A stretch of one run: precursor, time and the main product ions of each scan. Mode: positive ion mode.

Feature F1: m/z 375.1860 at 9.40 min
57.0754:42 119.0902:41 173.0987:30 228.0757:42 238.1350:100 269.1696:29 287.1649:30 294.2812:47 300.1681:45 357.1707:80

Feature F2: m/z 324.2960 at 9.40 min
71.0910:62 93.0771:66 121.1042:75 123.1169:67 127.0290:87 135.1240:100 151.1483:72 210.1372:89 283.2061:79 308.1526:95

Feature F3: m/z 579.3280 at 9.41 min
353.1145:16 399.1969:10 411.2217:17 458.2608:23 486.2678:12 495.2693:14 507.4152:15 517.0163:10 562.2584:14 579.3293:100

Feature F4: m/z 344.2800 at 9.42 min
58.0651:4 81.0714:2 120.0647:6 121.1012:2 248.1262:4 260.1745:2 268.3010:100 269.3058:18 297.6895:2 299.1720:2

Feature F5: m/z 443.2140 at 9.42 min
167.1041:51 167.1155:25 189.0145:25 189.0224:19 196.1854:12 231.1263:13 315.1184:61 316.1297:26 317.1382:100 318.1384:28

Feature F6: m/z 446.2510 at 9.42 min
203.1381:13 203.1489:20 213.1298:16 231.1391:100 232.1462:13 263.1625:24 277.1792:69 292.1625:18 305.1786:45 309.2101:39

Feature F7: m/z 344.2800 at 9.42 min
58.0662:9 121.9624:5 127.0805:4 163.1235:11 268.3004:100 269.2945:5 269.3076:10 273.0838:4 297.0896:5 303.1992:4

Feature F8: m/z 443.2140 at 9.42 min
150.0301:13 167.1075:47 175.1614:20 189.0132:34 261.1708:13 315.1139:65 315.1339:52 317.1395:100 318.1411:15 399.2554:14

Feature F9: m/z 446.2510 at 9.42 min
203.1432:30 231.1375:100 232.1427:35 259.1366:40 263.1737:48 277.1812:100 291.1611:80 291.1787:36 305.1715:29 305.1815:41

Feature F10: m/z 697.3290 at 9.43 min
210.0891:100 211.0906:12 309.1308:7 310.1394:7 409.1873:18 410.1811:8 411.1928:7 411.2096:11 557.6294:6 627.3202:6

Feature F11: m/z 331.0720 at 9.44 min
149.0994:63 159.0859:60 176.0583:78 197.1297:100 203.1158:87 240.2661:50 259.1576:51 290.2586:66 291.1802:80 314.1662:57

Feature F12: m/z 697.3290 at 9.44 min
109.1066:13 210.0874:100 211.0916:13 266.1178:16 309.1302:11 310.1401:29 365.1506:11 409.1841:29 411.2009:23 597.2943:17

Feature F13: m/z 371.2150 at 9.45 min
135.1192:22 191.1775:21 201.1652:16 219.1742:100 220.1791:20 247.1690:19 251.2051:21 279.1919:37 279.2046:29 371.2169:22

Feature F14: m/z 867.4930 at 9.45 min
421.1697:7 487.3133:4 585.9962:4 593.2886:5 715.0410:3 763.3912:3 794.0773:3 827.2319:5 832.5029:3 867.4835:100

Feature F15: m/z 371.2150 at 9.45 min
105.0344:15 135.1163:17 149.0989:15 191.1744:16 201.1658:14 213.1052:15 219.1763:100 247.1679:28 269.1604:13 279.2213:12

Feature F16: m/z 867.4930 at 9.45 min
236.2711:6 471.2980:8 560.2379:7 606.2364:7 646.1849:8 663.4788:16 812.2719:6 853.3043:6 859.8062:8 867.5004:100

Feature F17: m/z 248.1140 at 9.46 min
69.0317:46 105.0713:42 167.0459:40 206.1042:85 218.0975:100 219.1057:41 220.1137:35 232.1147:93 234.0900:32 234.1385:32

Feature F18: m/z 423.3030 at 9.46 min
85.0992:6 89.0599:100 133.0818:21 133.0886:72 177.1136:7 216.1099:19 216.1178:5 367.1938:11 394.2116:61 395.2196:11

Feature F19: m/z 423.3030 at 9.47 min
85.1045:7 89.0600:100 133.0864:50 134.0903:6 177.1093:10 216.1158:23 365.1754:8 394.2100:45 394.2231:13 395.2231:4

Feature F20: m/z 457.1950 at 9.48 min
318.3897:2 335.1531:100 338.2069:2 339.8264:2 353.1566:3 376.1803:17 377.1758:2 416.1995:2 429.1791:2 429.1976:2

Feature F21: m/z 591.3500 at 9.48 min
149.0290:41 265.1036:84 265.1120:100 424.2670:72 487.2356:68 529.3495:70 533.3620:42

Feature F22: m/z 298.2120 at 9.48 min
94.0348:12 113.0245:100 135.1217:11 164.1590:9 168.1023:10 198.1334:8 252.1019:9 280.2100:13 281.1328:16 298.2107:38

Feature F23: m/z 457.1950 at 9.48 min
121.1036:2 131.0718:1 179.1150:1 236.0423:2 277.2263:2 335.1545:100 357.1430:2 376.1807:19 417.1595:1 417.2623:1

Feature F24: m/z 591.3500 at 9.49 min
207.0675:39 265.1129:100 266.1107:65 269.8528:33 327.1842:32 397.3853:39 424.2800:37 455.1783:44 479.1595:41 529.3350:27

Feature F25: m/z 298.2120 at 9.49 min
113.0196:50 113.0263:100 113.0339:33 168.1030:28 171.0888:29 200.1211:21 209.1436:25 218.1094:19 254.1888:26 267.1280:29

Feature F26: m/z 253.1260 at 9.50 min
100.9921:19 139.0509:61 145.0161:100 145.0375:17 153.0970:18 161.0665:36 172.1676:16 189.0416:68 231.0628:16 233.0725:62

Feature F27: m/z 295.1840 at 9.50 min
83.0886:52 95.0853:100 105.0628:63 109.1037:73 133.1049:49 135.1135:60 185.1195:55 213.2157:69 225.1578:64 278.1963:57

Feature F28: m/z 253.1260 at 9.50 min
139.0515:13 145.0166:54 145.0247:26 155.0863:11 161.0666:33 183.0754:16 189.0458:100 198.1848:10 233.0757:34 238.1552:11

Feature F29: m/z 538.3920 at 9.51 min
479.2635:95 520.4099:100

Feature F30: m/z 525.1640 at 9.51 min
152.0478:100 153.0565:12 203.1498:19 216.0095:38 219.1692:35 219.1787:87 243.0599:64 307.0154:20 307.0291:16 479.2418:13

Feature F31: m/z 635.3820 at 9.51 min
133.0894:55 287.1697:51 338.1593:86 357.1461:51 358.0992:58 441.0851:51 463.2041:82 468.7943:64 473.8111:100 526.2184:48

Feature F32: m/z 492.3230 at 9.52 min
297.0099:34 316.2098:23 365.1490:18 369.0966:74 369.1096:100 369.1206:74 370.1066:67 385.2055:25 410.1400:59 452.2510:46

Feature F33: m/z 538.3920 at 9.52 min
520.4131:100

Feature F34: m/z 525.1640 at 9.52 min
152.0452:64 152.0571:24 216.0097:25 219.1728:100 220.1790:19 243.0519:22 243.0657:18 244.0632:22 307.0227:23 358.2152:12

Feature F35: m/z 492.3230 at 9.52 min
181.0579:13 299.0251:14 368.0922:15 369.1026:100 369.1227:24 370.1127:22 371.0986:12 410.1346:31 451.0398:13 492.3211:20

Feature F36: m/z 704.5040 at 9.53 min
89.0599:29 133.0867:100 141.1664:22 177.1113:66 221.1383:32 353.2181:19 547.3319:41 563.5046:17 687.4811:32 704.5138:85

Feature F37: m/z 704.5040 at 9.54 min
89.0554:10 89.0614:23 133.0872:81 175.0991:15 177.1140:100 221.1369:18 457.1500:13 572.3497:10 578.4122:13 687.4886:45

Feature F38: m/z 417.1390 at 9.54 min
132.1066:3 185.0775:3 265.1081:5 271.0885:5 325.1313:10 327.1457:30 362.1169:4 381.1881:100 382.1912:11 382.2062:7

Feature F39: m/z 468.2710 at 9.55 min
81.0684:48 99.0452:52 168.0386:79 265.1244:51 309.1084:45 386.2584:52 387.1633:100 425.1526:56 450.2682:81 451.2792:60

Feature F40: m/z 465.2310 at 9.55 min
89.0665:79 147.1155:45 209.0859:69 229.0871:50 278.2208:57 334.2099:76 363.1792:100 404.3164:42 406.3298:55 447.2939:60

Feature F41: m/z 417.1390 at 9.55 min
129.0212:5 185.0815:5 265.1091:2 267.1267:2 325.1250:3 327.1392:23 328.1499:4 334.8487:2 381.1889:100 382.1938:18

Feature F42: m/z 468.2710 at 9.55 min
89.0595:88 172.1190:74 252.2401:39 258.1979:38 268.8636:93 331.1891:38 375.3183:41 385.7413:100 386.2245:47 450.3004:41

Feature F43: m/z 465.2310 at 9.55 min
137.0868:85 251.1693:66 263.1934:54 315.7267:57 368.1996:100 383.1598:53 387.3205:59 391.2344:54 429.2963:57 433.2558:79

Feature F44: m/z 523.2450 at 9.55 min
125.1026:41 227.0531:26 295.1435:31 349.2054:29 369.1720:25 415.2943:33 473.2359:32 483.2975:43 523.2393:44 523.2513:100

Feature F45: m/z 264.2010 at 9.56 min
112.0760:20 121.1044:25 126.0945:21 149.0250:51 221.1174:100 221.1277:85 222.1247:27 234.1288:40 235.1409:24 236.1444:37

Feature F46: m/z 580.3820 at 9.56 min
291.1726:83 366.1541:79 366.2076:75 424.3248:67 506.3210:81 523.7473:79 524.2523:75 525.2208:90 538.2933:83 574.9607:100

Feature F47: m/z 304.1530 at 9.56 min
133.1045:10 135.1162:8 199.1492:8 206.0780:25 206.0843:13 222.1139:100 223.1127:12 264.2277:15 264.2377:9 272.2160:8

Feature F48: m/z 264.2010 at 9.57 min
103.0603:19 121.1041:23 149.0245:67 177.1644:22 221.1192:100 222.1262:21 235.1311:46 235.1444:40 247.2332:32 249.1552:23

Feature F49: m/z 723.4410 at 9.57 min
357.1501:1 371.1710:1 630.2211:3 675.8297:1 679.3094:1 682.3689:1 685.8763:1 694.3721:1 719.8391:1 723.4479:100

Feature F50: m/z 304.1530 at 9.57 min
120.0930:8 138.0426:10 189.0982:10 190.0720:6 206.0800:35 222.1130:100 223.1143:6 232.1127:11 257.2188:6 264.2336:26

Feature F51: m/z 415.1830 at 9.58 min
139.0352:61 211.1107:72 270.0901:70 298.0491:97 327.1507:94 333.2447:76 357.1498:100 374.1753:56 374.2259:63 381.1942:54

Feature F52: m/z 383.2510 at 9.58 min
89.0680:18 93.0742:13 121.0645:100 121.0745:32 141.9616:12 165.0946:19 217.1162:13 217.1257:18 217.1345:12 283.2073:13

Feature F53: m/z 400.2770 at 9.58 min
57.0727:13 89.0581:16 121.0648:100 147.0799:13 165.0895:21 165.0970:19 204.1560:10 209.1230:22 271.1529:34 318.2213:21

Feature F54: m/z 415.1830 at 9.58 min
88.0568:82 171.0652:64 218.8697:64 259.1958:100 286.1616:71 301.1250:74 316.3045:60 333.1030:85 374.2394:67 397.2386:64

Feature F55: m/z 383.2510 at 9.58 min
89.0652:23 93.0761:18 121.0635:100 121.0702:28 147.0865:18 165.1003:15 209.0872:16 217.1240:23 287.1920:17 343.1424:18

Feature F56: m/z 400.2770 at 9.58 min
93.0720:18 121.0674:100 133.0863:29 165.0910:90 233.1943:15 271.1649:14 301.1664:11 319.2368:10 359.1682:10 365.2588:7

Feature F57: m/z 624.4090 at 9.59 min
283.0844:65 285.1562:100 311.1948:53 396.3322:55 448.2293:79 471.1829:80 505.2486:76 526.7683:83 571.9354:68 592.3626:60

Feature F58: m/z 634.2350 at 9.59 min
281.0970:52 539.2035:66 548.2263:58 549.2590:81 582.2230:52 582.7438:100 591.2228:56 591.2410:49 591.7362:50 592.2272:41

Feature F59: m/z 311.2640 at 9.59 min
119.0862:27 137.1365:31 165.1292:25 235.0599:34 238.0757:27 241.1933:47 261.1269:31 271.2178:100 294.1520:71 294.2176:34

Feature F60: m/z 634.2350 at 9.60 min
281.0969:65 357.1342:100 367.1544:34 453.1732:65 454.1850:45 523.3991:43 539.2045:77 540.2255:58 591.2217:50 591.2531:44

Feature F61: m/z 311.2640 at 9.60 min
91.0581:46 100.0548:44 143.0838:56 151.0714:100 209.1245:53 222.0575:54 263.1268:45 271.2245:55 279.1236:64 294.1518:63

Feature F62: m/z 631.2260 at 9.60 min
87.0428:66 321.1075:85 373.1298:62 383.1089:52 407.1417:100 450.1589:55 487.1586:93 536.7000:46 573.1891:72 589.2206:65

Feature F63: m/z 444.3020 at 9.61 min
89.0586:34 121.0643:100 121.0724:55 133.0874:98 165.0910:75 209.1155:24 233.1914:33 277.2179:52 315.1812:44 333.1315:25

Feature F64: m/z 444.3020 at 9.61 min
89.0595:49 121.0653:100 133.0852:58 147.0836:11 165.0916:85 209.1165:25 233.1898:39 277.2147:38 315.1738:25 315.1849:54

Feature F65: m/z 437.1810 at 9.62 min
111.0851:100 135.1241:54 137.1084:57 165.0520:68 241.1115:61 249.1120:55 322.2788:54 383.1935:80 406.2679:61 420.3547:65

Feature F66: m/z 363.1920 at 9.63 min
145.0165:30 189.0457:95 196.0887:32 233.0724:62 277.0955:100 293.1424:28 303.1125:35 305.2097:48 321.1180:30 341.2060:43

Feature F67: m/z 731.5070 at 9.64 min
85.1007:8 89.0598:33 133.0861:100 141.1649:16 177.1133:33 219.1217:6 221.1360:9 265.1602:5 273.2398:7 591.3712:6

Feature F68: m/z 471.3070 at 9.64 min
89.0599:72 121.0647:100 121.0709:49 133.0859:55 147.0830:32 165.0907:64 233.1926:63 277.2173:63 278.2177:19 390.1984:14

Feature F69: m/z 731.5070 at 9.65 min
89.0614:51 115.0751:7 117.0919:15 131.0698:12 133.0869:100 177.1125:36 177.1219:7 265.1731:8 632.7161:7 731.5052:9

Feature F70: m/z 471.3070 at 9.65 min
89.0607:62 121.0654:100 122.0716:9 133.0872:58 147.0813:28 165.0908:57 165.0984:16 209.1175:10 233.1914:62 277.2181:65

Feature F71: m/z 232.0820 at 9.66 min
118.0752:3 127.0540:28 127.0649:4 128.0505:21 128.0641:15 129.0555:3 154.0667:100 155.0680:8 189.0530:3 217.1011:3

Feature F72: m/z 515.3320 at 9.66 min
89.0583:19 121.0639:42 121.0716:36 133.0860:100 165.0923:48 177.1122:12 209.1205:31 233.1905:77 277.2152:86 277.2252:37

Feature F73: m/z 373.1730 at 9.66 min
207.1181:63 221.1354:67 235.1471:62 239.1513:64 249.1302:100 253.1535:79 253.1648:66 263.1428:66 267.1415:80 281.1532:86

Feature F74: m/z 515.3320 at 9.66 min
89.0595:52 121.0654:69 133.0876:69 147.0796:17 165.0920:43 177.1158:11 209.1225:16 233.1903:52 277.2170:100 278.2140:8

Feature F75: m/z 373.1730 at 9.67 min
193.1007:34 207.1185:100 221.1303:47 235.1461:60 239.1416:79 249.1293:92 250.1324:35 253.1566:62 263.1488:91 267.1359:44

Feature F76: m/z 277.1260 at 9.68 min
100.9906:50 116.0317:50 118.0798:39 145.0186:100 152.0559:26 189.0447:84 201.0427:26 221.0983:26 221.1236:31 233.0676:61

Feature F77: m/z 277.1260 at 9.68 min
100.9937:22 138.0490:15 145.0169:73 152.0594:20 189.0466:100 193.1026:13 201.0508:16 221.0945:15 233.0703:67 249.1309:19

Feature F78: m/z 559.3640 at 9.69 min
89.0601:43 121.0653:31 133.0863:72 147.0821:17 165.0931:37 177.1150:9 209.1237:11 233.1911:52 277.2165:100 278.2213:13

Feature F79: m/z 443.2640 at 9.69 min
89.0598:69 109.1041:72 133.0896:100 133.0975:76 177.1066:90 263.2512:93 305.1735:61 317.1368:73 375.7048:57 383.1954:50

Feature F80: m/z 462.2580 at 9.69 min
85.1038:30 89.0603:65 89.0673:24 102.0666:34 133.0878:100 137.1378:34 313.1185:15 319.2371:20 348.1763:24 444.2739:19

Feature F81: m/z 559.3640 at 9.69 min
89.0602:46 121.0655:32 133.0862:90 147.0813:12 165.0924:33 177.1118:15 209.1187:11 233.1911:57 277.2168:100 278.2209:13

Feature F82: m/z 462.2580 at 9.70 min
89.0560:49 102.0767:53 112.1126:33 124.0775:37 133.0848:100 133.0920:69 149.0254:29 222.1508:38 252.1263:26 427.3058:20

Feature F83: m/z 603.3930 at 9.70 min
87.0435:8 89.0593:41 121.0656:21 133.0860:95 147.0803:13 165.0922:26 177.1127:28 233.1910:52 277.2173:100 278.2260:10

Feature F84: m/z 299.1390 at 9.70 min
137.0515:17 145.0169:49 161.0640:34 189.0445:79 233.0711:100 265.0212:42 266.0204:20 277.0965:47 281.0483:40 281.0624:21

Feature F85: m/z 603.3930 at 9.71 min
89.0597:52 121.0655:21 133.0867:100 147.0805:12 165.0914:25 177.1134:21 209.1191:13 233.1917:48 277.2162:98 278.2201:14

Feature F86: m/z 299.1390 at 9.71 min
138.0445:14 145.0171:35 189.0423:44 233.0691:59 248.9884:21 253.1088:13 265.0218:36 277.0970:17 281.0538:100 282.0516:31

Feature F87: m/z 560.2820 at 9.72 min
240.0390:24 264.0931:13 268.0706:47 273.0979:9 296.1012:75 324.1320:100 352.1635:86 352.6643:28 380.1948:34 380.6968:18

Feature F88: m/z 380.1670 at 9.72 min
179.9986:100 180.0088:27 189.0041:54 208.0341:27 212.0123:32 225.0465:66 236.0601:26 243.0564:29 283.0879:90 297.0995:41

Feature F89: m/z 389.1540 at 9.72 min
156.9788:25 186.9542:12 188.9863:100 189.9840:31 220.9931:48 221.9944:15 261.0265:18 303.0768:17 305.0204:23 317.0912:16

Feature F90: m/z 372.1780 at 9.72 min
140.0038:18 163.0038:10 172.0108:100 173.0103:10 174.0065:7 195.0149:6 204.0196:38 221.0303:7 232.0490:7 293.0861:8

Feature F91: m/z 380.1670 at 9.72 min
179.9992:100 189.0056:44 208.0321:38 212.0093:52 225.0439:58 230.9818:21 243.0555:20 283.0887:79 297.0970:30 357.1603:25

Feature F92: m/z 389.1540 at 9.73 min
156.9759:12 188.9858:100 189.9832:36 215.0203:12 220.9940:64 221.9926:20 249.0266:10 261.0287:16 303.0729:12 317.0885:16

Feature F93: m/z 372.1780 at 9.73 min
140.0037:10 163.0067:7 172.0112:100 173.0053:7 173.0148:14 200.0412:11 204.0174:24 204.0267:9 205.0195:9 225.0484:6

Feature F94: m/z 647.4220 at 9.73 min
89.0601:42 121.0657:17 131.0717:11 133.0863:97 165.0925:18 177.1128:23 233.1911:33 277.2172:100 278.2214:12 321.2455:11

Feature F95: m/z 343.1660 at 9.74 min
137.0565:19 145.0269:17 152.0583:18 189.0443:41 196.0856:25 227.1058:29 233.0717:100 240.1118:25 277.0961:45 321.1849:39

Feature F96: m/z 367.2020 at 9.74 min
135.0257:29 181.0363:8 191.0872:100 191.0980:38 195.0845:18 195.0992:13 199.0428:22 255.1084:86 311.1676:77 327.1418:16

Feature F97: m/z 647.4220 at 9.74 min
87.0447:10 89.0598:50 121.0665:14 133.0857:97 165.0924:17 177.1132:27 209.1187:10 233.1907:36 277.2168:100 278.2232:9

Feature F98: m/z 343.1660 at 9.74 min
145.0177:32 189.0501:31 205.0989:28 227.0997:20 233.0705:100 240.1074:23 259.0854:35 277.0952:54 321.1813:24 321.6837:27

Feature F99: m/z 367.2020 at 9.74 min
121.0104:8 135.0260:22 177.0737:8 191.0900:100 195.0845:16 199.0444:10 255.1065:57 311.1692:56 312.1780:11 327.1411:18

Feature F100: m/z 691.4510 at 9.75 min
89.0600:40 121.0650:11 131.0703:11 133.0865:100 165.0926:15 177.1131:37 233.1915:25 259.2083:10 277.2173:82 278.2203:11

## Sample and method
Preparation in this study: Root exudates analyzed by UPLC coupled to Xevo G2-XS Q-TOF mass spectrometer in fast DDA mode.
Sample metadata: run type: pooled QC
Study: CoverCrop RootExudates LCMS/MS DDA
